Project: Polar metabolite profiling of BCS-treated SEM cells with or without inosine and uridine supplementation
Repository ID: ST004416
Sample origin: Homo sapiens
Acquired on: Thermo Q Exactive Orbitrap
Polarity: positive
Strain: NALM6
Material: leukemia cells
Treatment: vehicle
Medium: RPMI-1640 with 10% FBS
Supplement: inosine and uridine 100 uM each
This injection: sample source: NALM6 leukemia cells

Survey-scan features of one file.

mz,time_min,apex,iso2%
653.927,4.17,9.4e4,-
125.071,4.18,3.4e5,-
205.071,4.18,1.4e5,-
280.162,4.18,1.2e5,-
269.211,4.18,9.8e4,-
829.529,4.20,1.4e5,-
719.541,4.20,1.0e5,-
216.196,4.20,9.5e4,-
88.112,4.20,9.0e4,-
681.482,4.20,8.4e4,-
794.569,4.20,6.7e4,-
71.939,4.22,1.8e5,-
650.467,4.22,1.2e5,-
413.919,4.22,1.1e5,-
771.568,4.22,1.0e5,-
653.426,4.22,9.2e4,-
154.050,4.22,8.5e4,-
468.318,4.22,7.8e4,-
247.088,4.22,7.7e4,-
506.255,4.22,7.6e4,-
204.123,4.24,9.2e5,-
144.102,4.24,2.3e5,-
355.004,4.24,1.8e5,-
560.046,4.24,1.2e5,-
213.098,4.24,1.0e5,-
559.031,4.24,9.3e4,-
904.589,4.24,8.6e4,-
203.055,4.24,8.1e4,-
124.087,4.26,7.2e5,-
675.939,4.26,1.4e5,-
179.064,4.26,1.2e5,-
81.394,4.26,1.2e5,-
791.624,4.26,1.1e5,-
665.464,4.26,1.1e5,-
874.058,4.26,9.2e4,-
798.633,4.26,8.9e4,-
128.034,4.26,8.3e4,-
200.184,4.26,7.4e4,-
270.315,4.28,2.5e5,-
180.146,4.28,1.1e5,-
170.096,4.28,9.0e4,-
748.577,4.28,8.4e4,-
512.985,4.28,8.2e4,-
142.062,4.28,7.1e4,-
763.490,4.30,2.5e5,-
470.068,4.32,2.6e5,-
174.128,4.32,1.2e5,-
527.661,4.32,1.1e5,-
612.555,4.32,7.5e4,-
851.542,4.34,1.2e5,-
786.518,4.34,1.0e5,-
314.146,4.34,9.9e4,-
368.264,4.34,8.4e4,-
544.033,4.36,2.7e5,-
71.939,4.36,1.7e5,-
217.070,4.36,1.6e5,-
369.351,4.36,1.6e5,-
425.011,4.36,1.6e5,-
329.004,4.36,1.5e5,-
830.905,4.36,1.1e5,-
413.911,4.36,9.7e4,-
537.192,4.36,8.1e4,-
418.008,4.38,4.1e5,-
90.108,4.38,3.8e5,-
414.222,4.38,3.4e5,-
396.979,4.38,3.3e5,-
814.972,4.38,2.2e5,-
782.471,4.38,1.8e5,-
739.450,4.38,1.6e5,-
90.218,4.38,1.4e5,-
826.496,4.38,1.4e5,-
315.174,4.38,1.2e5,-
804.486,4.38,1.1e5,-
814.685,4.38,1.1e5,-
761.462,4.38,1.0e5,-
194.118,4.38,9.5e4,-
395.970,4.38,8.4e4,-
752.513,4.38,8.0e4,-
120.044,4.38,6.8e4,-
252.107,4.40,1.4e5,-
168.065,4.40,1.1e5,-
144.175,4.41,1.8e5,-
413.944,4.41,1.5e5,-
649.382,4.41,1.4e5,-
781.459,4.41,1.4e5,-
377.233,4.41,1.1e5,-
209.092,4.41,1.0e5,-
607.371,4.41,1.0e5,-
340.348,4.41,9.3e4,-
524.371,4.41,9.0e4,-
299.161,4.41,7.3e4,-
738.446,4.43,3.4e5,-
174.095,4.43,1.5e5,-
695.422,4.43,1.4e5,-
518.317,4.43,1.4e5,-
737.435,4.43,1.3e5,-
84.620,4.43,1.2e5,-
540.833,4.43,1.1e5,-
414.971,4.43,1.0e5,-
251.046,4.43,9.3e4,-
